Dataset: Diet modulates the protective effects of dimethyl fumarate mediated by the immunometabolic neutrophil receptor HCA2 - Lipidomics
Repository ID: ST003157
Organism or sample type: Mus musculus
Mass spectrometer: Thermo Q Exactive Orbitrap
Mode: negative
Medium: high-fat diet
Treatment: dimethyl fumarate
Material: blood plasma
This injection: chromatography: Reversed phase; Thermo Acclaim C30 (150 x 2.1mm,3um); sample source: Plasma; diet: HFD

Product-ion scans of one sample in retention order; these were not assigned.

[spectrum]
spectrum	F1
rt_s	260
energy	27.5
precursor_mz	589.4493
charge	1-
65.948: 4, 91.972: 6, 91.977: 8,
99.873: 4, 171.103: 9, 293.212: 4,
417.339: 6, 571.437: 15, 589.448: 100

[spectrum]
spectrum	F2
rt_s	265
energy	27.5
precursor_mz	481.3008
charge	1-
61.092: 2, 91.973: 4, 91.978: 3,
101.112: 2, 123.039: 2, 318.985: 2,
409.308: 2, 413.863: 2, 481.299: 100

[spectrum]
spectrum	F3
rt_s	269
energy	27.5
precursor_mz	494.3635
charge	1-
59.011: 5, 78.959: 9, 87.983: 8,
91.973: 16, 176.936: 8, 183.089: 8,
289.859: 7, 297.280: 41, 407.814: 9,
470.969: 7, 494.362: 100

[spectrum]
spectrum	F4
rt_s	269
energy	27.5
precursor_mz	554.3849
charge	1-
54.931: 6, 91.972: 8, 91.977: 17,
374.914: 8, 494.361: 100

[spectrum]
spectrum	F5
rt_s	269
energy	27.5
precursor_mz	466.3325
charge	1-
78.959: 6, 86.088: 4, 91.975: 9,
140.013: 13, 377.809: 4, 405.281: 8,
461.857: 5, 466.330: 100

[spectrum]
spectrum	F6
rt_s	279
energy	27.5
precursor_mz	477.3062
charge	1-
53.033: 1, 53.036: 5, 91.977: 1,
96.961: 20, 477.304: 100

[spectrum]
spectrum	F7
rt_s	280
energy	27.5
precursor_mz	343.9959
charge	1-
91.975: 15, 103.922: 21, 104.929: 12,
111.051: 8, 158.964: 14, 227.985: 21,
245.994: 14, 256.016: 58, 300.005: 100,
343.995: 59

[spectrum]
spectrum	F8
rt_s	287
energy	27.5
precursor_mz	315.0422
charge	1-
91.975: 2, 100.064: 2, 137.056: 2,
172.877: 2, 271.053: 12, 289.064: 3,
315.042: 100

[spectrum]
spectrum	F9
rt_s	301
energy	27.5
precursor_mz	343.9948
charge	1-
82.975: 7, 91.977: 19, 103.922: 26,
123.948: 8, 158.963: 17, 178.167: 9,
227.984: 15, 245.996: 17, 256.016: 53,
300.005: 100, 343.995: 58

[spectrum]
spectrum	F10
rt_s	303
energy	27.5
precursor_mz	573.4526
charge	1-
55.083: 5, 90.990: 5, 91.973: 11,
91.978: 7, 192.957: 6, 218.078: 6,
223.135: 11, 396.336: 6, 493.448: 6,
555.442: 15, 563.035: 7, 573.452: 100

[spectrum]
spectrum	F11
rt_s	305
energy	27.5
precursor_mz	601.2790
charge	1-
91.972: 4, 91.977: 8, 465.305: 100,
533.290: 10

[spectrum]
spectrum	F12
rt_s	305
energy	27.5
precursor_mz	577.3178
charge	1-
91.973: 3, 96.961: 7, 465.305: 100,
577.321: 6

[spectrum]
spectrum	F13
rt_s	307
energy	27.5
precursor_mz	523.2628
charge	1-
91.973: 6, 91.978: 3, 96.961: 5,
465.305: 100, 523.263: 19

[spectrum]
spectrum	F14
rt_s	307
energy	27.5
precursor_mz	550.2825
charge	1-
91.973: 7, 96.961: 8, 465.236: 4,
465.304: 100, 550.284: 20

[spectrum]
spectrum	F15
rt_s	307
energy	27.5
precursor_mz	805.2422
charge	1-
78.890: 8, 91.976: 37, 187.138: 9,
193.809: 9, 465.304: 100, 469.881: 12,
493.946: 10, 519.895: 10, 533.292: 36

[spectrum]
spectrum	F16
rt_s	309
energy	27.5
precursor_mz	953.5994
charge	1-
91.977: 86, 218.903: 18, 290.356: 16,
465.304: 100, 700.409: 18, 806.383: 19,
953.590: 24

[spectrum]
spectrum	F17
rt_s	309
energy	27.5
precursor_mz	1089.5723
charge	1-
91.974: 100, 91.980: 32, 261.001: 20,
465.307: 46, 587.817: 21, 953.607: 25,
1011.149: 26

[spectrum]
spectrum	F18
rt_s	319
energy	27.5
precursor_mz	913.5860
91.972: 32, 91.978: 18, 169.808: 11,
179.197: 11, 257.156: 19, 277.180: 14,
605.386: 28, 913.585: 100

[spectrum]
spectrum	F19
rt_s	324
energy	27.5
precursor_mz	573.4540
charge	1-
66.907: 4, 91.972: 5, 91.977: 12,
103.061: 4, 121.067: 5, 279.231: 7,
494.352: 6, 515.039: 6, 539.834: 5,
555.443: 15, 573.452: 100

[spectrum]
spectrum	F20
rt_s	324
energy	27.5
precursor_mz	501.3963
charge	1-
72.897: 7, 74.013: 6, 91.973: 13,
147.120: 7, 229.942: 7, 364.730: 7,
439.397: 10, 457.406: 24, 483.386: 20,
501.395: 100

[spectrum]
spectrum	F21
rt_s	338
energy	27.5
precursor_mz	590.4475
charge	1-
67.957: 5, 74.108: 5, 91.974: 10,
91.979: 8, 132.000: 5, 309.022: 6,
350.237: 6, 365.345: 11, 400.671: 7,
413.371: 7, 584.161: 7, 590.447: 100

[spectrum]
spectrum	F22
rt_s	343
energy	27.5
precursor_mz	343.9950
87.098: 14, 91.976: 23, 103.922: 28,
104.929: 15, 113.032: 14, 121.056: 12,
126.146: 12, 227.985: 21, 245.995: 19,
256.016: 56, 300.006: 100, 343.994: 64

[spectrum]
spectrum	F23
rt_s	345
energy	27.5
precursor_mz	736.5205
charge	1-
91.972: 1, 91.978: 1, 736.520: 100

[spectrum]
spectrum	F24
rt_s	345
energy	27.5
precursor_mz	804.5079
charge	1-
91.975: 10, 736.520: 100

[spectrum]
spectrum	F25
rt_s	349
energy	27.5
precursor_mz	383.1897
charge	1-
84.939: 2, 91.976: 4, 99.927: 18,
100.935: 5, 115.922: 12, 116.930: 56,
339.201: 4, 353.179: 6, 371.190: 6,
383.190: 100

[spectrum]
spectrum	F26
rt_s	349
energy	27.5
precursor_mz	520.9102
91.976: 89, 151.114: 96, 154.146: 91,
192.934: 83, 199.052: 89, 506.409: 100

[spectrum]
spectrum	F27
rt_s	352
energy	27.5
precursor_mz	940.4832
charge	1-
91.972: 26, 91.978: 30, 112.851: 12,
142.138: 17, 682.983: 17, 736.523: 100

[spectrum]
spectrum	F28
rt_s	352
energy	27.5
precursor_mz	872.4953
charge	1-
73.099: 21, 91.973: 31, 91.978: 26,
148.044: 27, 458.149: 21, 736.523: 100

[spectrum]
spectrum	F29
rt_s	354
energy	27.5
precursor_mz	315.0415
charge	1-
91.976: 3, 184.218: 2, 184.847: 2,
271.053: 11, 289.060: 3, 315.042: 100

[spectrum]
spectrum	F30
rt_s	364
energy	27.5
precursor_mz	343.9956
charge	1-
91.973: 25, 91.978: 19, 103.921: 36,
158.899: 14, 227.984: 32, 245.996: 18,
256.016: 56, 300.006: 76, 315.009: 15,
315.044: 18, 315.306: 14, 343.996: 100

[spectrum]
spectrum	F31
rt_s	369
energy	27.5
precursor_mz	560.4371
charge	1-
64.088: 3, 67.995: 3, 91.976: 14,
116.938: 4, 279.211: 5, 319.288: 4,
322.852: 4, 368.290: 5, 560.435: 100

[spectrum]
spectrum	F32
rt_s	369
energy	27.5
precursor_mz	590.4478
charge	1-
70.028: 4, 91.975: 13, 411.377: 5,
462.015: 4, 590.446: 100

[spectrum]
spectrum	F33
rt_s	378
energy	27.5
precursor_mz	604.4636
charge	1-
51.930: 2, 61.059: 3, 63.031: 2,
91.974: 9, 104.128: 3, 202.880: 3,
291.345: 3, 350.237: 9, 593.603: 3,
604.461: 100

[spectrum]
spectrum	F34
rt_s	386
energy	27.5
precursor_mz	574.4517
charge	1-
91.973: 4, 91.979: 3, 157.885: 1,
190.844: 1, 331.053: 1, 341.420: 1,
571.225: 1, 574.451: 100

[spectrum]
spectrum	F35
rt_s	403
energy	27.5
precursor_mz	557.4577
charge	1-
54.971: 5, 88.002: 5, 91.978: 10,
93.969: 5, 94.894: 5, 236.813: 5,
478.470: 6, 539.445: 11, 542.521: 6,
557.457: 100

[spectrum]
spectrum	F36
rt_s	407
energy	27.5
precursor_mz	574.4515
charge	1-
61.064: 1, 82.098: 1, 91.973: 4,
91.979: 4, 179.087: 1, 179.105: 1,
259.028: 2, 431.344: 2, 574.451: 100

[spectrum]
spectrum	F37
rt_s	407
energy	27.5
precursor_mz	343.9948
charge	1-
91.973: 24, 103.921: 30, 191.875: 21,
256.016: 54, 300.004: 100, 343.996: 80

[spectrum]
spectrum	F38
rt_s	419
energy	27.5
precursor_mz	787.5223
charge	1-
91.976: 38, 112.987: 100, 233.804: 10,
296.807: 9

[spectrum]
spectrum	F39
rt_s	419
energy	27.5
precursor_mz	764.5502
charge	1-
84.955: 5, 84.978: 1, 91.971: 3,
91.978: 8, 177.173: 2, 201.858: 1,
234.194: 1, 277.218: 2, 279.234: 2,
419.389: 1, 439.681: 2, 454.737: 1,
653.051: 2, 757.715: 2, 764.551: 100

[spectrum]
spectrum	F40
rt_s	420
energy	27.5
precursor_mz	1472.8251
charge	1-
240.001: 38, 268.797: 42, 306.083: 100,
324.912: 45, 411.191: 52, 625.209: 42,
1472.816: 67

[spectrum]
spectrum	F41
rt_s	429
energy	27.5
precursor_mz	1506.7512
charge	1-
132.394: 37, 143.339: 32, 306.081: 39,
709.130: 39, 837.838: 37, 913.886: 35,
914.808: 35, 1075.954: 38, 1267.075: 33,
1369.370: 37, 1370.777: 100

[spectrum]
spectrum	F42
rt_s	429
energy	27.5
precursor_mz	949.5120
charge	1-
91.978: 10, 112.987: 100, 180.974: 7,
279.235: 6, 364.276: 5, 368.029: 5,
832.004: 5, 881.520: 7

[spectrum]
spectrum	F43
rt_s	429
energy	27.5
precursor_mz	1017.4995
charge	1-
91.977: 20, 112.987: 100, 131.891: 9,
138.007: 9, 180.974: 16, 248.962: 12,
313.982: 9, 321.244: 10, 403.038: 10,
703.123: 11, 747.079: 15

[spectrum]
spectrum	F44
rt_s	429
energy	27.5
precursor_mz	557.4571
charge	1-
61.942: 5, 91.974: 14, 194.875: 5,
299.745: 6, 473.429: 5, 495.453: 6,
539.448: 17, 557.457: 100

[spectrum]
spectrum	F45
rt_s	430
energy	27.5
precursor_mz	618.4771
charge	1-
91.977: 39, 105.984: 11, 246.036: 9,
324.847: 10, 364.253: 12, 618.476: 100

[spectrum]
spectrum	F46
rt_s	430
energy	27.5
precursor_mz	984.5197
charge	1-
88.969: 11, 91.973: 38, 112.987: 100,
158.824: 11, 198.833: 12, 282.740: 13,
286.937: 11, 772.235: 14, 854.104: 13,
881.200: 13

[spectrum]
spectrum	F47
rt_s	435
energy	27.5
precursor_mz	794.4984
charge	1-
91.975: 47, 183.185: 11, 253.217: 58,
259.243: 16, 264.136: 11, 303.234: 100,
312.250: 15, 390.021: 11, 451.661: 11

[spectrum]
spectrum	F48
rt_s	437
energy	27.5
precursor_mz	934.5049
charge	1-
64.943: 10, 76.067: 8, 91.974: 41,
99.892: 9, 112.987: 100, 162.872: 10,
449.783: 10, 659.073: 11

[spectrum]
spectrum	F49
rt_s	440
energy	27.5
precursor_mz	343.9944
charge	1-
53.066: 25, 58.980: 30, 62.946: 30,
63.060: 29, 76.049: 28, 91.977: 61,
105.929: 35, 136.923: 32, 150.053: 35,
256.016: 48, 300.005: 100, 343.991: 46

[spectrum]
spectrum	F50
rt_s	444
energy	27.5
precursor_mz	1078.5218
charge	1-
91.972: 8, 91.978: 10, 103.070: 5,
109.943: 5, 112.987: 100, 116.948: 4,
168.817: 5, 257.200: 5, 349.396: 5,
576.493: 6, 584.521: 6, 617.776: 5

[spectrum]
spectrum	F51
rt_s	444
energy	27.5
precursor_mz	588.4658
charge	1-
91.972: 2, 91.977: 2, 137.112: 1,
588.467: 100

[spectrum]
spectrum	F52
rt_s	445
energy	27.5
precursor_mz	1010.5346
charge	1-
71.895: 3, 91.976: 12, 99.128: 3,
112.987: 100, 301.198: 5, 473.334: 4,
484.109: 4

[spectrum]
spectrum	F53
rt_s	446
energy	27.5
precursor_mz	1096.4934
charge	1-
91.972: 30, 91.978: 69, 95.931: 12,
97.898: 10, 112.987: 100, 120.993: 12,
165.138: 11, 180.974: 15, 238.084: 13,
347.311: 14, 565.543: 14

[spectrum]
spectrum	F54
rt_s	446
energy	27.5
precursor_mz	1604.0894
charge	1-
161.003: 11, 173.762: 13, 193.127: 13,
243.735: 15, 253.218: 32, 279.233: 41,
303.234: 100, 307.893: 24, 1279.179: 21,
1312.000: 23, 1365.515: 27

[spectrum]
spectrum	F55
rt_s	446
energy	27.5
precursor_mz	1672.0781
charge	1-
137.064: 51, 146.091: 52, 291.390: 72,
368.975: 74, 388.129: 81, 469.156: 87,
1013.542: 100

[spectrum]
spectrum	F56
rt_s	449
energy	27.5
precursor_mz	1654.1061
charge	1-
139.240: 17, 152.739: 21, 201.312: 20,
207.795: 19, 213.549: 21, 233.688: 23,
255.456: 24, 303.235: 100, 304.237: 26,
332.172: 22, 431.109: 32, 656.974: 29

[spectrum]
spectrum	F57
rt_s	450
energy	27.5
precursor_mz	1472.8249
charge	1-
113.026: 15, 158.047: 32, 237.076: 10,
262.094: 13, 306.083: 100, 889.952: 11,
1165.737: 20, 1472.827: 72

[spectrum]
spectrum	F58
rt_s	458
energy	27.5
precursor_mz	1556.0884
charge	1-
112.987: 6, 116.110: 3, 153.372: 4,
155.580: 3, 159.461: 4, 161.701: 4,
177.374: 4, 253.217: 34, 265.973: 4,
279.233: 100, 280.236: 25, 442.816: 5,
697.623: 7, 707.708: 8, 740.521: 27,
741.524: 16, 756.799: 7, 1356.788: 7

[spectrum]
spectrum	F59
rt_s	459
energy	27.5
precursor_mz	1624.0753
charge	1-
112.987: 100, 181.069: 35, 212.779: 35,
265.316: 37, 278.472: 39, 432.663: 44,
438.223: 45, 462.206: 47, 502.607: 41,
647.445: 48, 1443.973: 55

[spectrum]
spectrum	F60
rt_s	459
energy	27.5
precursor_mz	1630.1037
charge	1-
124.947: 17, 131.070: 20, 221.751: 28,
239.905: 25, 253.218: 44, 279.233: 100,
303.233: 89, 373.712: 31, 480.047: 32,
488.841: 31, 724.122: 39, 802.318: 36,
1013.599: 36, 1133.590: 40, 1369.494: 39,
1417.014: 39

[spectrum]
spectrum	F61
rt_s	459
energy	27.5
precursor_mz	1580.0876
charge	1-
133.363: 22, 157.457: 22, 158.189: 25,
192.956: 21, 226.384: 26, 253.218: 55,
279.233: 100, 303.234: 75, 310.020: 36,
334.542: 29, 341.769: 26, 371.170: 28,
371.217: 28, 541.397: 36, 1120.732: 47

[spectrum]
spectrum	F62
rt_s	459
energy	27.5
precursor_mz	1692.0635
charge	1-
163.534: 41, 179.788: 47, 198.942: 49,
215.561: 47, 248.216: 50, 253.217: 49,
435.718: 61, 1141.455: 78, 1548.403: 100

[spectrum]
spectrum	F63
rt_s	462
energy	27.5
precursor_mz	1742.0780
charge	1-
127.839: 55, 149.211: 62, 178.043: 72,
182.233: 73, 183.873: 85, 188.267: 61,
195.446: 76, 201.990: 93, 276.844: 78,
282.801: 80, 294.474: 80, 303.232: 93,
538.703: 100
